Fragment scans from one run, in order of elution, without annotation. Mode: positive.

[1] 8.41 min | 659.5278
239.2369 3
265.2527 2
313.2725 16
318.2942 3
353.2699 3
355.2842 28
381.2998 55
383.3154 37
409.3308 8
549.4858 41
563.5394 37
577.5147 16
581.5458 17
636.6320 18
654.5622 97
654.6334 100
659.5201 47

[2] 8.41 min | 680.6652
59.0633 11
265.2520 4
355.2832 3
381.3002 100
383.3157 12
407.3151 10
409.3307 30
435.3484 4
547.4724 5
549.4884 6
563.5416 6
575.5016 33
603.5344 25
654.5731 16
654.6369 14
659.5206 18
663.5549 5
680.6630 66

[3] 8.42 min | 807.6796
184.0730 2
630.6192 5
706.5961 7
706.6813 100
747.5992 2
807.6823 16

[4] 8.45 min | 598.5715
195.0363 33
268.9493 4
295.0018 2
310.9992 7
313.2742 8
329.0084 15
339.2905 11
353.0432 5
371.0550 100
563.5376 23
565.0814 7
581.5430 4
598.5695 2

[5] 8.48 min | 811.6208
184.0729 4
616.1754 2
617.1786 9
630.6153 14
670.6106 100
779.5883 11
793.6147 16
811.6188 71

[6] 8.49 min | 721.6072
59.0632 26
339.2880 3
367.3238 3
631.5673 20
649.5615 1
661.5090 2
666.6039 4
671.5615 60
671.6109 35
721.6092 100

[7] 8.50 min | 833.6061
184.0730 18
688.6340 2
801.5771 3
829.7160 100
833.6039 86

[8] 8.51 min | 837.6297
654.6141 25
778.6069 51
801.5803 4
829.7125 29
833.1862 4
833.6061 100
833.6942 23
835.0280 2

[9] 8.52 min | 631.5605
247.2457 3
250.2527 8
251.2538 5
252.2715 5
262.2524 100
263.2557 69
264.2683 30
265.2706 22
280.2603 11
281.2677 11
293.2840 4
369.3921 3
601.6070 6
613.6143 39
629.6231 3

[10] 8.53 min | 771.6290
262.2516 6
263.2555 3
429.3029 2
631.5678 23
631.6214 33
685.5363 100

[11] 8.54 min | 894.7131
184.0721 20
425.4022 3
669.6374 7
685.5409 4
711.6287 27
793.6254 13
852.2549 3
852.6949 100

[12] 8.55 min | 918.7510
894.6959 10
909.7161 100
918.7552 40

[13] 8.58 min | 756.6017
184.0731 8
409.3327 4
435.3464 8
551.5030 3
601.5229 5
623.5021 4
706.5995 6
711.5535 97
715.4561 2
739.5837 3
747.4856 3
747.6196 100

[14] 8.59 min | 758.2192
184.0724 21
281.0505 9
299.0610 8
341.0184 7
355.0716 6
359.0282 6
415.0342 5
429.0872 12
435.3505 10
503.1098 12
551.5091 5
623.5062 5
711.5531 43
747.5568 5
747.6192 52
756.5529 48
756.6143 72
758.2247 100

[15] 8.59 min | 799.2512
184.0728 4
217.0173 65
299.0617 8
359.0292 4
411.0464 100
429.0905 5
503.1078 6
587.0517 37
605.0739 34
711.5524 11
747.6165 11
756.5580 13
756.6118 11
758.2230 50
758.3902 4
758.5707 27
781.0794 23
799.2465 7

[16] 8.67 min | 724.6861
361.2713 3
395.3140 4
397.3310 7
407.3157 4
409.3360 2
421.3302 5
575.5053 6
579.5363 22
589.5176 7
618.6219 6
694.5392 4
694.5989 24
694.6809 100
724.6907 8

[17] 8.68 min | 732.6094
184.0728 8
407.3157 7
409.3307 13
433.3307 10
435.3465 11
437.3622 4
491.4070 2
573.4883 2
579.5339 4
599.5035 6
627.5336 18
694.5999 6
694.6823 16
715.5860 8
724.5346 7
724.5853 6
724.6892 4
732.6121 100

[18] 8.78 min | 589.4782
197.0803 2
201.0434 24
219.0541 27
277.2168 3
313.2725 3
395.0737 100
445.0316 2
589.4835 81

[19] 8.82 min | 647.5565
313.2743 9
383.3172 5
565.5560 13
573.4858 100
583.4619 3
583.5494 2
647.5581 48

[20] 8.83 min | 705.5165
565.5508 2
573.4886 17
647.5082 6
647.5571 13
673.6275 100

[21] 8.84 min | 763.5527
184.0721 3
197.0804 15
673.6257 4
709.5542 4
723.6295 6
727.5649 100

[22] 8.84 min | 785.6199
59.0628 17
184.0726 16
185.0752 3
197.0786 3
673.6135 4
709.5496 4
723.6211 4
727.5653 100
763.5774 79

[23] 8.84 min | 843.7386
184.0725 29
723.6328 1
727.5687 10
763.5828 8
785.6057 25
843.7344 100

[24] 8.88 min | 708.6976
59.0634 22
263.2370 4
265.2530 3
383.3169 2
407.3165 24
409.3320 100
411.3476 44
435.3481 41
575.5037 43
599.5059 4
603.5358 80
623.5038 9
632.6342 10
650.6501 2
691.5900 4
706.3774 2
706.4602 2

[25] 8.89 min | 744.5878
184.0718 4
197.0801 5
263.2361 3
272.9222 6
290.9357 6
407.3149 19
409.3311 71
411.3484 33
435.3473 28
575.5041 35
591.1791 4
599.5041 75
603.5347 100
609.1900 8
632.6357 5
708.6152 85
708.7000 53
727.5702 4

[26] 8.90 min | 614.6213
217.0162 15
264.2696 24
275.1990 3
293.2113 20
411.0483 10
429.0389 3
555.1648 3
587.0612 5
587.4922 2
605.0769 5
605.4763 100
605.5419 14
614.6253 31

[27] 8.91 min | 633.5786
252.2682 9
253.2717 3
264.2692 100
265.2722 33
282.2801 14
283.2807 4
368.3877 4
602.6228 3
603.6247 3
614.6214 9
615.6253 16
631.6421 2

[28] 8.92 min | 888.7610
184.0733 13
573.4905 6
575.5054 7
578.5183 4
597.4913 6
599.5052 7
605.4725 5
606.4805 9
631.4902 7
632.4971 11
632.6287 5
672.6259 100
732.5576 9
732.6136 16
806.5629 83
853.7271 48
870.7330 5
888.7502 81

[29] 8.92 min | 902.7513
573.4841 10
575.5046 10
577.5175 8
578.5211 10
597.4841 8
599.5043 7
601.5155 7
605.4778 11
606.4815 17
631.4936 8
632.4987 21
672.6307 47
732.5587 6
732.6210 6
806.5648 52
853.7290 53
888.7469 73
902.7586 100

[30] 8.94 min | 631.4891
293.2111 18
437.1153 2
575.4286 2
575.5035 74
631.4941 100

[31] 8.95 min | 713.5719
293.2115 13
575.5045 30
603.5266 1
631.1682 1
631.4923 56
713.5695 100

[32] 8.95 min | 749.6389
59.0634 11
184.0740 3
407.3184 12
409.3315 5
435.3518 19
437.3625 28
439.3788 4
461.3616 4
463.3790 4
573.4862 7
575.5037 3
601.5227 20
629.5513 17
631.4983 7
713.5692 20
717.5978 4
734.6313 100
749.6399 42

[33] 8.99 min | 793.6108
197.0796 6
237.1137 2
263.1281 1
309.1870 1
339.1986 2
355.1923 3
441.2935 1
589.4163 1
593.4048 1
647.4611 14
648.4630 2
649.4667 40
729.5622 4
743.5853 1
761.5845 3
775.6063 5
775.6537 4
793.6152 100

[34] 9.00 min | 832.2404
197.0805 4
355.0693 10
355.1874 3
429.0972 2
575.3840 2
647.4639 6
649.4682 20
729.5671 4
761.5927 3
775.6192 5
793.6154 100
832.2400 44

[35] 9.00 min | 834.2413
221.0825 3
239.0939 3
281.0518 5
299.0599 7
355.0705 28
357.0694 4
415.0361 5
429.0872 5
503.1132 5
647.4661 7
649.4673 13
656.1764 6
729.5575 4
761.5923 4
775.5873 4
793.6135 89
832.2338 100
834.2421 67

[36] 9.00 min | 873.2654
59.0632 7
184.0723 10
239.0956 6
287.0036 6
299.0623 8
355.0755 24
356.0732 11
357.0691 11
429.0869 7
647.4630 7
649.4551 10
649.4767 6
793.6176 89
832.1810 12
832.2292 96
834.1878 9
834.2388 100
873.2666 57

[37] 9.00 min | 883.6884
59.0629 2
184.0733 4
197.0799 5
235.0963 3
355.0699 4
649.4702 5
711.5421 3
729.5649 9
731.5902 2
761.5892 3
793.6153 48
832.1884 7
832.2407 15
834.2398 24
851.6716 3
872.7119 13
873.2733 19
883.6946 100

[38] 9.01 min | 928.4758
59.0637 2
293.2134 2
600.5053 3
603.5342 6
616.5037 3
629.4745 7
631.4905 13
633.5134 4
878.7348 2
883.6978 9
895.7389 4
901.4692 3
913.7537 100
928.4826 28

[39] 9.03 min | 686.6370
252.2679 3
264.2694 35
282.2802 5
616.6382 2
628.6403 9
646.6495 100
664.6628 13
686.6427 46

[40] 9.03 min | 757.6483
59.0636 4
184.0729 3
264.2703 17
282.2797 3
616.6316 2
628.6353 8
646.6490 100
664.6633 9
686.6413 91
757.6527 34

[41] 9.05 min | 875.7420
59.0633 3
184.0731 6
575.4982 2
601.5142 2
760.5844 10
760.6390 5
855.7204 2
872.7099 88
875.7418 100

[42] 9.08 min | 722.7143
59.0633 8
407.3165 5
409.3312 3
421.3306 6
423.3472 8
425.3619 16
435.3486 4
449.3630 5
463.3770 1
549.4858 1
561.4850 2
575.5036 6
589.5212 6
603.5335 10
617.5502 7
646.6512 3
720.4305 1
722.7136 100

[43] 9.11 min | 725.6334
59.0627 33
147.1156 1
197.0782 2
287.2394 2
361.2851 3
364.2640 2
365.2649 3
531.2802 1
542.4917 2
606.5677 2
627.5435 2
725.6403 100

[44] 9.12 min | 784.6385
184.0732 32
185.0770 3
293.2264 2
311.2382 3
439.3788 31
483.3518 3
511.3781 7
531.2753 1
599.5120 1
601.5134 2
623.5002 5
651.5439 2
725.5299 12
725.5728 3
725.6419 25
767.6208 3
782.1379 2
784.6406 100

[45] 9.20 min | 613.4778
277.2175 2
575.5014 28
603.5302 100
613.4819 33

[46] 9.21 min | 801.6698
59.0644 2
184.0727 21
409.3318 25
411.3480 23
437.3579 2
577.5164 8
602.5218 2
605.5494 45
710.6291 59
716.5848 3
751.5255 4
751.5518 7
751.6550 100
751.7332 2
783.6954 2
801.6785 84

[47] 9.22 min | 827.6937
59.0628 9
184.0728 11
409.3352 7
411.3477 6
577.5222 3
605.5533 17
628.5472 2
633.1763 3
710.6302 25
716.5836 3
742.6077 5
751.4892 2
751.5635 6
751.6575 45
801.5505 7
801.5952 10
801.6786 83
827.6855 100

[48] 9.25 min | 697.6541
195.0356 6
237.0839 13
277.2186 2
313.2728 2
314.2805 3
339.2888 4
340.2936 3
397.3657 4
398.3702 4
423.3805 3
615.1812 7
615.4984 100
662.6146 20
680.6270 3
697.6550 13

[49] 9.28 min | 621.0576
232.9805 6
250.9912 5
269.0001 9
287.0103 4
324.9019 22
342.9162 6
427.0098 58
427.0620 8
436.9142 4
445.0240 100
445.0638 6
463.0433 6
485.0517 4
487.0638 4
543.9246 5
560.9557 8
562.9146 6
603.0286 90

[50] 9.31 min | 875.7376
575.5027 9
576.4755 3
576.5082 5
577.5201 4
578.5220 3
601.5186 8
602.5211 5
743.6295 4
762.6642 5
767.6172 74
793.6342 16
803.6850 100
816.6001 6
817.6119 19
845.6431 6
857.7587 4
858.7388 7
875.7455 98

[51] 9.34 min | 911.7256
197.0815 1
299.0616 1
355.0691 3
359.0278 1
429.0889 6
575.5018 2
576.5058 2
638.4858 1
729.5601 2
761.5864 1
793.6158 9
821.6485 7
838.6954 8
894.7247 1
905.7797 26
906.2582 36
911.7242 100

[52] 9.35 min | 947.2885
618.5149 3
882.7648 8
911.7310 3
917.6083 4
917.7194 100
947.2838 20

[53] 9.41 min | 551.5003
197.0808 35
237.1124 3
263.1273 2
467.3194 8
503.3504 4
517.3585 3
535.3785 100
551.5041 41

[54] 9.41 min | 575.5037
173.1321 1
175.1469 2
197.0809 29
203.1794 2
237.1117 2
239.2352 1
263.1325 2
313.2772 1
465.3002 1
467.3136 5
503.3498 3
517.3615 2
535.3762 39
551.4064 8
551.5003 47
551.6291 4
573.6837 2
575.5026 100

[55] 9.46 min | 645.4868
149.1320 2
175.1481 2
177.1633 2
197.0803 38
237.1120 3
441.2986 2
467.3167 2
509.3630 3
559.4109 2
563.4186 2
573.4308 2
577.4261 15
577.5189 19
591.4402 43
591.4967 15
613.4615 2
627.4771 3
645.4876 100

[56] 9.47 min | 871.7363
277.2154 3
575.4999 3
577.5186 5
589.4835 6
591.5008 2
615.4958 11
797.6383 55
833.5872 100
871.7339 73

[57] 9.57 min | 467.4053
55.0583 2
57.0730 1
71.0881 7
155.1388 6
197.0750 7
467.4091 100

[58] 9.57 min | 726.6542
239.2353 1
425.3622 2
425.3947 1
426.3985 1
427.3993 2
439.3784 5
453.3950 42
467.3095 2
467.4091 31
481.4218 6
495.4422 1
509.4569 4
523.4739 3
537.4867 17
551.5038 18
565.5175 4
691.6533 4
726.6598 100

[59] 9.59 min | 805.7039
59.0629 9
263.2359 3
491.4098 57
493.4253 70
495.4413 8
517.4248 20
519.4423 19
521.4570 5
545.4540 11
547.4728 8
573.4876 22
575.5032 25
577.5220 3
601.5178 75
603.5298 3
773.6671 7
790.6910 81
805.7023 100

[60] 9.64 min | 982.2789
221.0823 2
281.0511 3
299.0604 7
355.0703 10
359.0288 4
415.0342 3
429.0890 15
430.0848 3
431.0842 4
503.1053 10
505.1017 4
897.7050 6
916.7362 6
939.7267 15
939.7811 9
979.8063 17
980.2776 95
982.2785 100

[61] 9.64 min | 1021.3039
299.0612 5
355.0684 4
359.0250 4
429.0919 8
430.0916 3
431.0829 5
503.1081 5
504.1063 3
505.1060 5
897.6989 9
939.7530 3
979.7889 5
979.8395 4
980.2819 33
981.8217 46
982.2761 100
982.6487 4
1021.3051 45

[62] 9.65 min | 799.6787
217.0171 7
411.0472 8
451.3748 5
453.3918 15
465.3917 4
479.4118 16
493.4255 5
495.4436 3
507.4437 4
563.5052 3
577.5226 10
591.5403 5
599.5004 6
605.5481 3
734.7473 4
752.5574 4
752.6777 57
799.6813 100

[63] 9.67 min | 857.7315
59.0633 12
261.2231 2
263.2379 3
337.2760 2
543.4476 4
545.4574 93
547.4737 34
571.4728 38
573.4872 25
597.4904 23
599.5063 43
601.5203 6
807.6873 3
825.6962 23
842.7246 55
857.7369 100

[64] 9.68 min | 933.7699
59.0630 7
848.6821 4
897.6979 18
931.6870 1
931.7271 1
931.8082 49
933.7800 100

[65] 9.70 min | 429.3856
149.0954 9
163.1117 19
165.0905 100
175.1121 5
177.0909 11
191.1058 15
195.0356 29
205.1222 16
219.1374 10
233.1543 5
261.1868 4
289.2176 5
303.2307 5
329.0088 10
371.0536 58
373.3122 4
401.3418 8
411.3633 6

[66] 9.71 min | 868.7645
261.2209 4
263.2363 3
337.2737 3
522.4594 3
523.4581 3
569.4557 3
571.4710 100
573.4866 62
597.4871 63
599.5019 44
601.5164 2
778.6882 5
833.7011 8
851.7120 65
865.9898 4

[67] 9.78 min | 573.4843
467.4101 17
571.4705 100
573.4852 66

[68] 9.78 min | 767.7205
465.3932 15
466.3959 20
467.4078 48
468.4120 64
493.4239 53
494.4279 93
495.4406 10
496.4432 20
521.4569 8
522.4591 18
524.4713 11
550.4904 17
552.5045 13
571.4706 44
573.4851 41
577.5181 30
578.5209 100
606.5505 27

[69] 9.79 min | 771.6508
465.3929 3
466.4014 5
467.4075 12
468.4113 18
493.4241 15
494.4267 33
495.4399 3
496.4427 6
522.4614 6
524.4727 3
550.4890 5
552.5078 4
577.5193 10
578.5211 31
605.5479 3
606.5519 10
767.6951 75
771.6448 100

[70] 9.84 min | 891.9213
535.4724 14
559.4736 5
561.4833 4
575.5032 10
578.5161 2
583.4728 4
597.4943 2
604.5374 2
607.4716 4
609.4932 2
621.4890 3
623.5059 5
798.6611 2
863.7202 5
874.7655 3
877.7245 47
880.7379 100

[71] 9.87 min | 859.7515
59.0635 7
337.2758 1
557.4508 1
559.4721 14
561.4844 11
571.4719 1
573.4872 1
575.5026 2
583.4694 1
585.4828 1
597.4860 7
599.4991 13
601.5101 2
821.7078 1
839.7127 6
849.6935 5
856.7380 36
859.7470 100

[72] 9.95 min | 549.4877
71.0894 2
149.1322 2
197.0789 3
211.2003 2
217.1961 2
237.2213 3
239.2437 2
264.2711 5
265.2711 7
337.2734 2
339.2918 2
545.2754 4
545.3669 2
545.3923 2
545.4578 64
545.5170 6
547.7486 2
549.4842 100

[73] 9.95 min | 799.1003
184.0731 19
217.0176 18
411.0459 33
507.4352 2
523.4718 4
535.4758 3
545.4548 4
549.4830 11
587.0476 3
605.0764 10
780.5493 6
780.7040 15
782.5682 100
782.7458 2
799.0966 4

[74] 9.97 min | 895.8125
311.2405 12
313.2745 13
549.4881 98
550.4910 100
573.4875 41
574.4909 44
575.5037 74
576.5068 81
597.4883 19
598.4911 21
599.5032 10
600.5054 10
621.4878 40
622.4917 55
623.5040 21
624.5079 28
877.7223 10
878.7330 69

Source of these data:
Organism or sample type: Rattus norvegicus
Study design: Rats received bilateral rotator cuff tears of the supraspinatus muscle. Muscle lipidomes were profiled at 0, 10, 30 and 60 days after surgery to follow changes over time.
Preparation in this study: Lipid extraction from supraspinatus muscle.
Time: 30 days after surgery
Material: supraspinatus muscle
Setting: right shoulder
Health: rotator cuff tear
Dataset: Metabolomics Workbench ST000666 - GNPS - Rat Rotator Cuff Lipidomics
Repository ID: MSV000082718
